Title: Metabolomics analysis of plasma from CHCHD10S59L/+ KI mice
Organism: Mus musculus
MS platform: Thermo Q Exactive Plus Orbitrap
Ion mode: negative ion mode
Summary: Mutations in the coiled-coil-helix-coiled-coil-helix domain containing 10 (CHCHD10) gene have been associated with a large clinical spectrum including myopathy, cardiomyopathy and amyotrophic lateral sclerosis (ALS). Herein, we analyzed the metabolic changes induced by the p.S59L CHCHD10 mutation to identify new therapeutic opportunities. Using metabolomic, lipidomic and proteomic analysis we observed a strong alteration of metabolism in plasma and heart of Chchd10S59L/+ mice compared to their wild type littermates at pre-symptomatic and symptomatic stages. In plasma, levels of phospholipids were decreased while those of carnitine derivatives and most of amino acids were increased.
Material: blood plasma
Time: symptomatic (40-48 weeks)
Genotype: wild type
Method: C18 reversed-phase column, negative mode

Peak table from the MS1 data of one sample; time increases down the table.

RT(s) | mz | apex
547 | 194.045 | 1.8e5
548 | 383.220 | 4.0e5
548 | 373.190 | 1.9e5
548 | 281.115 | 1.9e5
548 | 231.124 | 2.0e5
548 | 261.135 | 1.9e5
548 | 218.082 | 7.5e5
549 | 425.103 | 2.8e5
549 | 230.140 | 1.7e5
549 | 373.178 | 5.3e5
549 | 241.120 | 1.9e5
549 | 145.086 | 1.9e5
549 | 219.077 | 1.5e5
550 | 347.136 | 8.6e5
550 | 419.170 | 3.5e5
550 | 369.117 | 1.8e5
551 | 198.113 | 9.9e5
551 | 371.219 | 5.4e5
551 | 118.926 | 3.0e5
552 | 398.230 | 3.8e5
552 | 361.191 | 1.8e5
552 | 163.076 | 1.6e5
552 | 272.055 | 3.6e5
552 | 212.129 | 1.7e5
552 | 160.076 | 2.0e5
552 | 236.093 | 4.8e5
553 | 310.167 | 5.1e5
553 | 465.309 | 4.2e5
553 | 228.124 | 1.1e6
553 | 283.167 | 3.4e5
553 | 210.150 | 2.9e5
554 | 322.128 | 2.4e5
554 | 183.066 | 3.1e5
554 | 273.135 | 1.6e5
554 | 173.926 | 2.4e5
555 | 229.108 | 5.1e5
555 | 118.926 | 3.2e5
555 | 201.113 | 6.3e5
555 | 242.140 | 8.2e5
555 | 357.204 | 4.0e5
556 | 223.098 | 1.8e5
556 | 310.128 | 1.7e5
556 | 257.103 | 8.6e5
556 | 198.150 | 3.7e5
556 | 244.119 | 1.9e5
556 | 421.163 | 2.3e5
556 | 169.086 | 1.7e5
557 | 227.092 | 9.2e5
557 | 493.207 | 5.9e5
557 | 102.956 | 5.0e5
557 | 166.924 | 1.5e5
557 | 279.085 | 1.6e5
557 | 495.203 | 1.9e5
558 | 229.119 | 4.3e5
558 | 251.102 | 2.6e5
559 | 245.103 | 4.4e5
559 | 355.225 | 4.0e5
559 | 261.135 | 4.1e5
559 | 349.130 | 2.2e5
559 | 130.086 | 2.1e5
559 | 560.291 | 3.4e5
559 | 118.926 | 3.4e5
560 | 245.151 | 1.7e5
561 | 263.091 | 9.3e5
561 | 331.078 | 1.8e5
562 | 417.120 | 6.5e5
562 | 214.145 | 1.1e6
562 | 353.209 | 7.3e5
563 | 114.933 | 6.0e5
563 | 308.112 | 5.0e5
563 | 118.926 | 3.5e5
563 | 254.067 | 2.9e5
563 | 304.915 | 2.2e5
564 | 239.090 | 3.1e5
564 | 256.156 | 1.7e5
564 | 197.093 | 2.1e5
565 | 252.124 | 2.9e5
565 | 306.102 | 2.9e5
566 | 257.101 | 1.0e6
566 | 171.102 | 3.5e5
566 | 325.089 | 1.9e5
566 | 305.101 | 1.6e5
566 | 283.119 | 6.7e5
567 | 285.183 | 5.3e5
567 | 369.204 | 3.5e5
567 | 118.926 | 3.1e5
567 | 185.081 | 3.0e5
567 | 455.150 | 1.9e5
567 | 373.178 | 8.6e5
567 | 219.077 | 1.9e5
568 | 322.128 | 5.1e5
568 | 119.034 | 4.8e5
568 | 156.102 | 3.4e5
568 | 336.105 | 2.5e5
568 | 433.256 | 5.1e5
568 | 229.108 | 4.7e5
568 | 487.176 | 1.8e5
568 | 130.065 | 1.7e5
568 | 268.156 | 5.2e5
568 | 365.086 | 4.3e5
568 | 259.119 | 2.3e5
569 | 114.933 | 5.8e5
569 | 231.087 | 4.6e5
570 | 230.082 | 3.4e5
570 | 221.082 | 4.3e5
571 | 329.123 | 4.0e5
571 | 373.235 | 3.2e5
571 | 313.129 | 1.6e5
571 | 118.926 | 3.0e5
571 | 211.097 | 2.9e5
571 | 324.182 | 2.5e5
571 | 258.172 | 1.6e5
572 | 299.162 | 9.3e5
572 | 246.887 | 1.5e5
572 | 207.043 | 1.7e5
573 | 152.035 | 1.7e5
574 | 375.206 | 1.0e6
574 | 213.964 | 8.2e5
574 | 118.926 | 3.8e5
574 | 453.223 | 3.6e5
574 | 168.102 | 2.4e5
574 | 306.060 | 1.8e5
574 | 402.225 | 1.5e5
574 | 257.101 | 1.0e6
574 | 571.234 | 6.2e5
574 | 311.112 | 2.6e5
574 | 339.229 | 2.5e5
574 | 244.127 | 2.4e5
574 | 325.089 | 2.2e5
574 | 110.975 | 1.8e5
575 | 572.237 | 1.9e5
575 | 159.102 | 6.1e5
575 | 225.113 | 3.3e5
575 | 245.103 | 1.9e5
575 | 298.985 | 1.1e6
575 | 114.933 | 6.1e5
575 | 103.919 | 4.2e5
576 | 366.972 | 3.0e5
576 | 360.956 | 2.3e5
576 | 254.067 | 7.4e5
576 | 244.029 | 3.3e5
577 | 378.919 | 2.8e5
577 | 234.077 | 1.9e5
577 | 336.143 | 1.6e5
577 | 245.140 | 7.1e5
577 | 310.932 | 5.1e5
577 | 384.936 | 1.6e5
577 | 193.050 | 3.4e5
577 | 227.093 | 1.9e5
577 | 207.066 | 4.5e5
577 | 464.244 | 1.6e5
578 | 255.085 | 5.0e5
578 | 180.972 | 6.2e5
578 | 192.928 | 2.5e5
578 | 315.099 | 1.7e5
578 | 164.927 | 4.0e5
579 | 248.961 | 7.5e5
579 | 316.948 | 4.0e5
579 | 190.928 | 2.7e5
579 | 104.953 | 2.0e5
579 | 459.181 | 1.7e5
580 | 117.918 | 5.5e5
580 | 311.162 | 3.4e5
580 | 317.115 | 1.8e5
580 | 357.204 | 1.9e5
581 | 253.106 | 4.0e5
581 | 329.161 | 3.0e5
581 | 258.171 | 2.3e5
581 | 197.118 | 2.2e5
581 | 153.018 | 2.0e5
581 | 325.214 | 1.9e5
581 | 291.019 | 1.5e5
581 | 435.131 | 1.1e6
581 | 309.005 | 9.5e5
581 | 361.191 | 8.8e5
581 | 313.178 | 4.5e5
581 | 304.026 | 2.9e5
581 | 613.325 | 2.4e5
581 | 513.319 | 1.9e5
581 | 439.207 | 1.9e5
581 | 375.203 | 1.7e5
581 | 247.053 | 1.6e5
581 | 289.130 | 1.5e5
582 | 332.021 | 1.1e6
582 | 428.114 | 8.7e5
582 | 287.023 | 4.9e5
582 | 442.153 | 3.7e5
582 | 414.153 | 3.6e5
582 | 201.113 | 3.2e5
582 | 229.108 | 3.1e5
582 | 645.219 | 3.1e5
582 | 363.188 | 2.8e5
582 | 388.210 | 2.6e5
582 | 509.136 | 2.6e5
582 | 328.026 | 2.0e5
582 | 421.173 | 1.6e5
582 | 225.053 | 9.9e5
582 | 318.041 | 6.5e5
582 | 131.943 | 5.6e5
582 | 381.240 | 3.0e5
582 | 272.115 | 2.2e5
582 | 261.021 | 2.1e5
582 | 431.123 | 2.0e5
582 | 638.202 | 1.8e5
582 | 270.021 | 1.8e5
582 | 111.019 | 3.0e5
582 | 496.103 | 2.9e5
582 | 190.104 | 2.2e5
582 | 97.065 | 1.9e5
582 | 254.104 | 1.8e5
582 | 362.194 | 1.7e5
582 | 740.176 | 1.6e5
582 | 453.105 | 1.6e5
582 | 339.038 | 1.0e6
582 | 113.925 | 9.5e5
582 | 169.086 | 5.3e5
582 | 324.055 | 4.8e5
582 | 267.039 | 4.6e5
582 | 348.998 | 3.8e5
582 | 289.023 | 3.7e5
582 | 211.083 | 3.3e5
582 | 651.237 | 2.7e5
582 | 612.824 | 2.4e5
582 | 429.119 | 2.2e5
582 | 335.026 | 1.6e5
582 | 454.239 | 1.6e5
582 | 153.091 | 1.6e5
583 | 420.170 | 1.0e6
583 | 217.108 | 5.6e5
583 | 213.113 | 3.7e5
583 | 123.080 | 3.2e5
583 | 293.042 | 3.1e5
583 | 399.190 | 2.6e5
583 | 451.105 | 1.9e5
583 | 141.091 | 1.8e5
583 | 667.202 | 1.7e5
583 | 132.942 | 1.6e5
583 | 261.008 | 8.1e5
583 | 160.040 | 6.8e5
583 | 343.188 | 3.3e5
583 | 272.054 | 3.3e5
583 | 255.073 | 2.9e5
583 | 175.097 | 2.7e5
583 | 256.119 | 2.5e5
583 | 467.996 | 1.9e5
583 | 660.184 | 1.7e5
583 | 269.036 | 1.6e5
583 | 345.055 | 1.0e6
583 | 407.026 | 3.3e5
583 | 245.056 | 3.0e5
584 | 119.034 | 6.1e5
584 | 61.987 | 3.5e5
584 | 361.151 | 2.7e5
584 | 187.031 | 2.6e5
584 | 295.167 | 2.4e5
584 | 400.008 | 2.3e5
584 | 318.204 | 3.5e5
584 | 503.120 | 2.6e5
584 | 413.042 | 2.7e5
584 | 215.129 | 1.8e5
584 | 346.058 | 1.6e5
585 | 179.034 | 3.8e5
585 | 269.140 | 2.0e5
585 | 258.135 | 5.1e5
586 | 103.919 | 3.8e5
586 | 299.162 | 3.7e5
586 | 254.995 | 1.9e5
586 | 239.903 | 1.6e5
587 | 353.209 | 5.5e5
587 | 146.089 | 1.7e5
587 | 271.130 | 4.2e5
587 | 109.028 | 2.6e5
587 | 165.978 | 2.3e5
588 | 213.074 | 3.0e5
588 | 226.145 | 2.2e5
588 | 357.240 | 1.8e5
588 | 114.933 | 6.6e5
588 | 255.124 | 9.4e5
588 | 271.117 | 6.5e5
588 | 162.055 | 3.4e5
588 | 307.078 | 3.3e5
588 | 339.104 | 2.3e5
589 | 301.061 | 2.8e5
589 | 369.049 | 1.7e5
589 | 277.106 | 1.8e5
589 | 259.119 | 7.2e5
589 | 417.131 | 1.8e5
589 | 203.129 | 7.4e5
589 | 295.167 | 3.8e5
589 | 348.052 | 1.6e5
590 | 373.190 | 5.8e5
590 | 400.209 | 1.9e5
590 | 280.117 | 2.4e5
590 | 451.208 | 2.3e5
591 | 154.022 | 3.5e5
591 | 118.926 | 3.3e5
591 | 152.034 | 2.2e5
591 | 460.213 | 5.1e5
591 | 252.070 | 2.3e5
591 | 183.102 | 1.7e5
592 | 117.918 | 5.4e5
592 | 331.180 | 1.7e5
592 | 279.085 | 1.6e5
592 | 211.097 | 9.6e5
592 | 265.106 | 7.9e5
592 | 336.144 | 4.3e5
592 | 194.045 | 4.2e5
592 | 169.086 | 3.2e5
592 | 333.094 | 1.8e5
592 | 427.155 | 1.6e5
592 | 167.107 | 2.0e5
592 | 360.129 | 1.7e5
593 | 426.204 | 6.8e5
593 | 173.118 | 6.6e5
593 | 177.055 | 1.7e5
593 | 359.126 | 6.8e5
593 | 372.194 | 2.2e5
593 | 185.027 | 6.8e5
594 | 253.051 | 2.5e5
594 | 473.197 | 2.9e5
595 | 178.050 | 5.9e5
595 | 157.011 | 2.6e5
595 | 460.319 | 2.0e5
595 | 227.129 | 4.1e5
595 | 415.246 | 2.4e5
595 | 337.214 | 2.3e5
595 | 377.222 | 2.0e5
595 | 134.060 | 7.9e5
595 | 308.112 | 3.9e5
596 | 297.135 | 4.3e5
596 | 200.129 | 1.9e5
597 | 296.149 | 2.4e5
597 | 215.092 | 4.4e5
597 | 118.926 | 3.3e5
598 | 299.198 | 6.5e5
598 | 255.114 | 5.3e5
598 | 245.103 | 4.6e5
598 | 155.071 | 3.8e5
598 | 153.055 | 3.7e5
598 | 443.289 | 2.9e5
598 | 245.140 | 2.2e5
598 | 399.251 | 2.0e5
598 | 253.070 | 6.6e5
598 | 280.117 | 3.2e5
598 | 331.131 | 2.4e5
598 | 357.240 | 3.6e5
598 | 168.139 | 1.8e5
599 | 341.209 | 5.0e5
599 | 237.080 | 2.2e5
599 | 167.107 | 2.2e5
599 | 397.149 | 1.8e5
599 | 272.151 | 8.3e5
599 | 257.140 | 4.5e5
599 | 189.113 | 3.3e5
599 | 375.167 | 6.6e5
599 | 118.926 | 3.1e5
599 | 343.224 | 1.9e5
600 | 258.171 | 1.8e5
601 | 333.183 | 4.5e5
602 | 301.166 | 1.8e5
602 | 225.113 | 8.7e5
602 | 360.240 | 3.6e5
602 | 247.155 | 1.6e5
603 | 231.124 | 4.0e5
603 | 183.102 | 1.7e5
604 | 350.120 | 7.1e5
604 | 236.127 | 4.5e5
604 | 314.071 | 3.0e5
604 | 272.104 | 2.4e5
604 | 412.091 | 2.0e5
604 | 298.098 | 1.6e5
604 | 134.060 | 7.6e5
604 | 199.097 | 4.2e5
604 | 197.118 | 2.5e5
604 | 475.183 | 2.4e5
604 | 418.108 | 2.2e5
604 | 417.262 | 4.3e5
604 | 113.023 | 2.8e5
604 | 344.103 | 2.8e5
604 | 178.050 | 8.7e5
605 | 118.926 | 3.7e5
605 | 169.086 | 2.5e5
605 | 246.039 | 1.6e5
605 | 275.151 | 5.0e5
605 | 471.181 | 1.8e5
605 | 193.035 | 8.8e5
605 | 227.090 | 8.2e5
607 | 245.103 | 5.2e5
607 | 200.092 | 2.8e5
607 | 156.102 | 2.0e5
607 | 312.182 | 1.7e5
607 | 173.118 | 1.7e5
607 | 285.135 | 7.6e5
607 | 441.171 | 5.9e5
607 | 345.196 | 4.2e5
607 | 118.926 | 3.7e5
608 | 257.140 | 6.6e5
608 | 325.214 | 5.0e5
608 | 229.108 | 4.2e5
608 | 259.119 | 3.9e5
